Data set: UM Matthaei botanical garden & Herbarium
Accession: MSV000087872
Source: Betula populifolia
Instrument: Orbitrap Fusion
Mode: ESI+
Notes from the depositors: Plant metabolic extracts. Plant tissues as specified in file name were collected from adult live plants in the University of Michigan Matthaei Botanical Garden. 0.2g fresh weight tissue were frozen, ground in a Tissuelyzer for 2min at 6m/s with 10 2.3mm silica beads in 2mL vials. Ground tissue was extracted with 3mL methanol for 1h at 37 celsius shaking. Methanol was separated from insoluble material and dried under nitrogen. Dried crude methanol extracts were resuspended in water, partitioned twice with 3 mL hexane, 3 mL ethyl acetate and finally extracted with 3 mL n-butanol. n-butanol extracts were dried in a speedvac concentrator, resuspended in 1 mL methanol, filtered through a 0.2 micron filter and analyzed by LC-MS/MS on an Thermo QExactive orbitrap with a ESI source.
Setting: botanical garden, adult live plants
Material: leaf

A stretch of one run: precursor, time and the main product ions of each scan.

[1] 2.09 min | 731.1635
**High (over 40%)** 307.0491	403.0471
**Mid (10 to 40%)** 158.9964	219.0178	247.0273	265.0382	367.0696
**Low (up to 10%)** 177.0070	188.9438	279.0405	283.0484	325.0589	334.1748	334.2092	334.2454	385.0807	421.9359	427.0930

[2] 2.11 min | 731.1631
**High (over 40%)** 307.0490	403.0470
**Mid (10 to 40%)** 158.9966	219.0178	247.0276	265.0386	367.0689	427.0900
**Low (up to 10%)** 77.0069	98.9695	98.9762	177.0072	196.8096	279.0379	283.0484	325.0603	385.0814	395.9709	402.9942

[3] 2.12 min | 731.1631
**High (over 40%)** 307.0490	403.0471
**Mid (10 to 40%)** 158.9967	219.0181	247.0276	265.0385	334.1871	367.0722	385.0812
**Low (up to 10%)** 82.9291	177.0072	201.7717	237.2663	238.1060	247.1114	271.2319	279.0378	283.0485	325.0599	334.1495	395.8299	427.0908	447.6812	452.7465	549.0012

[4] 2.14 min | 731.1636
**High (over 40%)** 307.0491	403.0475
**Mid (10 to 40%)** 158.9966	219.0182	247.0280	265.0382	334.1589	334.1988	367.0710	427.0916
**Low (up to 10%)** 54.0601	66.9756	81.0744	143.9652	177.0072	283.0495	325.0608	334.3020	385.0812	570.6352

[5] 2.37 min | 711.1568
**High (over 40%)** 353.0320	383.0422
**Mid (10 to 40%)** 256.0020	280.0032	281.0063	334.2090	351.1052
**Low (up to 10%)** 56.0000	63.9426	119.9436	216.0406	234.9893	328.4073	334.1734	336.8365	365.0327	486.3667	622.1038	650.2681	653.6691

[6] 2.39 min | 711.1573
**High (over 40%)** 353.0322	383.0429
**Mid (10 to 40%)** 280.0031	334.2027
**Low (up to 10%)** 51.9111	77.0676	82.9319	234.9906	256.0019	263.0014	281.0052	335.0207	351.1046	365.0326	500.9867	610.3250	650.8679

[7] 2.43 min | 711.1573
**High (over 40%)** 353.0320	383.0429
**Mid (10 to 40%)** 280.0026
**Low (up to 10%)** 50.9277	55.9333	82.9211	132.8273	142.1793	234.9934	256.0028	257.0055	262.9990	277.0143	279.7822	281.0070	330.8930	334.1817	334.2210	334.2782	351.1064	365.0318

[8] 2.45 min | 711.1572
**High (over 40%)** 353.0320	383.0426
**Mid (10 to 40%)** 280.0039
**Low (up to 10%)** 144.9880	232.0106	234.9904	256.0035	281.0047	334.0140	334.1763	334.2122	335.0182	351.1067	372.0012	465.0269	519.4197	634.6698

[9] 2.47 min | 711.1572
**High (over 40%)** 353.0321	383.0429
**Mid (10 to 40%)** 280.0027
**Low (up to 10%)** 82.9250	234.9891	256.0027	257.0057	281.0066	334.0153	334.1963	334.2426	351.1054	365.0301

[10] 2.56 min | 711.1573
**High (over 40%)** 353.0319	383.0421
**Mid (10 to 40%)** 280.0032
**Low (up to 10%)** 55.0477	58.9555	63.9483	68.9273	77.9251	82.9253	219.0662	234.9894	238.1428	256.0036	281.0059	334.0147	334.1807	334.2181	335.0146	443.0605	448.1864

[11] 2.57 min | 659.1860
**High (over 40%)** 158.9966	331.0698
**Mid (10 to 40%)** 177.0071	219.0177	229.0398	271.0482	307.0495	349.0801
**Low (up to 10%)** 79.9066	98.9762	116.9860	124.0027	211.0279	265.0377	271.2458	334.1515	334.1926	334.2294	391.0914	451.1073	511.1339

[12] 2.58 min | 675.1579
**High (over 40%)** 174.9690	347.0423	353.0323	383.0408
**Mid (10 to 40%)** 227.0001	234.9897	253.0009
**Low (up to 10%)** 67.0605	103.1284	168.0746	186.9678	280.0030	281.0068	287.0210	334.0149	459.7164	502.4227

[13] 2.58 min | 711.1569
**High (over 40%)** 353.0319	383.0422
**Mid (10 to 40%)** 280.0039
**Low (up to 10%)** 87.9110	123.0611	187.8380	256.0031	263.0005	281.0078	334.0128	335.0175	351.1036	352.9876	365.0289

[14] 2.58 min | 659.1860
**High (over 40%)** 158.9965	219.0177	331.0701
**Mid (10 to 40%)** 177.0072	229.0385	271.0490	307.0489	349.0809
**Low (up to 10%)** 98.9763	116.9868	164.0644	189.1142	211.0279	237.0283	265.0381	289.0588	391.0908	451.1125	457.9403

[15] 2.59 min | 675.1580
**High (over 40%)** 174.9687	234.9892	347.0424	353.0321	383.0413
**Mid (10 to 40%)** 227.0004	253.0001
**Low (up to 10%)** 57.9086	71.0348	156.9490	181.8973	204.0675	280.0032	287.0225	429.3233

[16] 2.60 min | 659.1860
**High (over 40%)** 158.9966	219.0179	331.0703
**Mid (10 to 40%)** 177.0073	229.0393	271.0490	349.0812
**Low (up to 10%)** 93.0372	98.9764	211.0292	237.0272	265.0382	307.0493	391.0909	451.1127	511.1338	555.2068

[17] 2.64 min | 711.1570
**High (over 40%)** 353.0321	383.0424
**Mid (10 to 40%)** 334.1561
**Low (up to 10%)** 58.9964	67.0048	70.9812	71.0595	154.2004	234.9894	249.9954	256.0027	271.2331	280.0033	281.0073	306.0176	334.0121	334.1186	334.2118	334.2822	351.1037	365.0316	421.7627	421.8110

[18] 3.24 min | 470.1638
**High (over 40%)** 121.0651	320.1017
**Mid (10 to 40%)** 139.0391	179.0466	251.0677	339.0750	357.0859	399.0963
**Low (up to 10%)** 85.0291	122.0684	140.0424	151.0387	169.0498	170.0413	170.0534	181.0498	230.0620	261.0287	290.0747	470.1703

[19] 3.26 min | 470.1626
**High (over 40%)** 121.0650	320.1016
**Mid (10 to 40%)** 139.0391	179.0465	251.0675	339.0752	357.0857	399.0964
**Low (up to 10%)** 85.0290	122.0684	140.0424	169.0496	170.0414	230.0623	290.0741	340.0784

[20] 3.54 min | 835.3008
**High (over 40%)** 463.1581
**Mid (10 to 40%)** 334.2207	395.1323
**Low (up to 10%)** 82.9168	109.9149	112.0880	254.9729	334.2554	400.1976	603.4309	670.3384	671.8331	726.1238

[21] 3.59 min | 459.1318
**High (over 40%)** 339.0891
**Mid (10 to 40%)** 174.9689	309.0788	351.0890
**Low (up to 10%)** 135.0443	139.0399	186.9684	192.0394	207.1385	261.0391	291.0680	316.0671	321.0750	334.1895	334.2256	334.2601	411.1129

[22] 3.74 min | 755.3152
**High (over 40%)** 387.1089	405.1204
**Mid (10 to 40%)** 153.1275	234.9912	243.0682	328.0597	369.0993
**Low (up to 10%)** 55.9352	97.0288	103.9039	120.0002	127.0394	135.1172	139.0392	153.0186	159.8877	163.0390	215.9714	225.0562	226.0279	267.0665	285.0787	301.0338	305.0290	310.0495	329.0634	351.0896	386.1024	404.1139	459.0866	485.0659

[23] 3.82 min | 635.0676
**High (over 40%)** 635.0675
**Mid (10 to 40%)** 153.0184	453.0461
**Low (up to 10%)** 198.9703	261.0386	301.0352	319.0457	373.3138	409.0546	425.0526	435.0348	437.0488	441.9572	455.0599	465.0422	483.0526	607.0696	628.5107

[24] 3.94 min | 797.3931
**High (over 40%)** 411.1982
**Mid (10 to 40%)** 409.1836	410.1869
**Low (up to 10%)** 349.0721	635.0669

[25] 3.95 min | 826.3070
**High (over 40%)** 233.9821	314.0814
**Mid (10 to 40%)** 207.1378	215.9727	296.0712	320.0710	338.0828	422.1020	440.1112	441.1211	500.1346
**Low (up to 10%)** 99.0995	137.0967	173.9619	185.9597	275.9934	278.0616	281.0500	747.4735

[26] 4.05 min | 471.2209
**High (over 40%)** 309.1673	471.2244
**Mid (10 to 40%)** 305.1063
**Low (up to 10%)** 147.0442	245.0865	263.0956	323.1168	365.1300	413.1801

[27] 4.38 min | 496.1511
**High (over 40%)** 320.0483	496.1508
**Mid (10 to 40%)** 319.0450
**Low (up to 10%)** 85.0290	113.0236	131.0340	159.0290	436.1288

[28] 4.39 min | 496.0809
**High (over 40%)** 319.0450	320.0483
**Low (up to 10%)** 85.0290	113.0237	159.0289	436.1287

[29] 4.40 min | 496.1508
**High (over 40%)** 496.1508
**Mid (10 to 40%)** 319.0449	320.0482
**Low (up to 10%)** 85.0290	113.0237	159.0287	436.1299

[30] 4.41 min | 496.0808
**High (over 40%)** 319.0450	320.0482
**Low (up to 10%)** 85.0290	113.0237	159.0291

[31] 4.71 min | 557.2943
**High (over 40%)** 395.2409	557.2986
**Mid (10 to 40%)** 167.0703	400.1218
**Low (up to 10%)** 131.8530	137.0600	170.0141	181.0860	281.1778	310.1354	361.0880	362.1812	461.2829	469.3254

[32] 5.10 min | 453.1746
**High (over 40%)** 291.1211
**Mid (10 to 40%)** 203.0528	247.1307	291.1564	409.1829
**Low (up to 10%)** 185.0423	229.1201	273.1099

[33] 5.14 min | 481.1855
**High (over 40%)** 481.1855
**Mid (10 to 40%)** 301.1205	319.0454
**Low (up to 10%)** 85.0289	137.0594	147.0437	283.1115	301.1783	301.2155	303.0504	304.0527	305.0559	319.1289	319.1877	355.1272	361.1357	369.1523	373.1375	463.1709

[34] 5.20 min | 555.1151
**High (over 40%)** 353.0319	383.0424
**Mid (10 to 40%)** 393.2249
**Low (up to 10%)** 234.9899	245.0094	258.9901	262.9998	276.9983	281.0105	287.0208	305.0105	323.0218	335.0952	346.0353	347.0423	365.0291	407.0598	425.0543

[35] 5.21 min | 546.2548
**High (over 40%)** 145.0860	167.0703	168.0739
**Mid (10 to 40%)** 146.0894
**Low (up to 10%)** 58.0603	82.9150	95.0496	163.0388	191.0919	191.2392	274.0649	335.1351	411.1657

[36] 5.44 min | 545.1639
**High (over 40%)** 545.1593
**Mid (10 to 40%)** 273.1854	317.0846
**Low (up to 10%)** 66.9854	112.9662	127.0759	158.0323	277.2310	291.1944	297.2421	314.6762	357.1531	383.2411	395.7455

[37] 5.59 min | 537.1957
**High (over 40%)** 375.2144	537.1941
**Low (up to 10%)** 275.1614	303.1585	375.1113	477.1745

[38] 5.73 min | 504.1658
**High (over 40%)** 245.9823
**Mid (10 to 40%)** 173.9615	185.9614	203.9716	215.9717	246.0912	246.9891	258.9907	270.0910	289.0010	306.0031	372.1274	373.1319	445.1527
**Low (up to 10%)** 55.9353	90.9482	169.9665	186.9697	187.9768	197.9608	198.9692	199.9767	209.9616	216.9790	223.9766	227.9714	228.0797	233.9819	253.0880	263.9933	283.0991	287.9927	299.9937	318.0032	324.1025	504.1714

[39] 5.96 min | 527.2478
**High (over 40%)** 527.2462
**Mid (10 to 40%)** 373.1109
**Low (up to 10%)** 86.0397	324.6890	334.3548	334.3909	375.1278

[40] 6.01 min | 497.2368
**High (over 40%)** 453.2103	497.2426
**Mid (10 to 40%)** 249.1465	271.0426	285.0769	335.1819	411.1991
**Low (up to 10%)** 54.9620	159.1175	163.1109	215.7665	227.0529	227.8083	254.2524	319.0448	321.0507	374.8034	393.1852
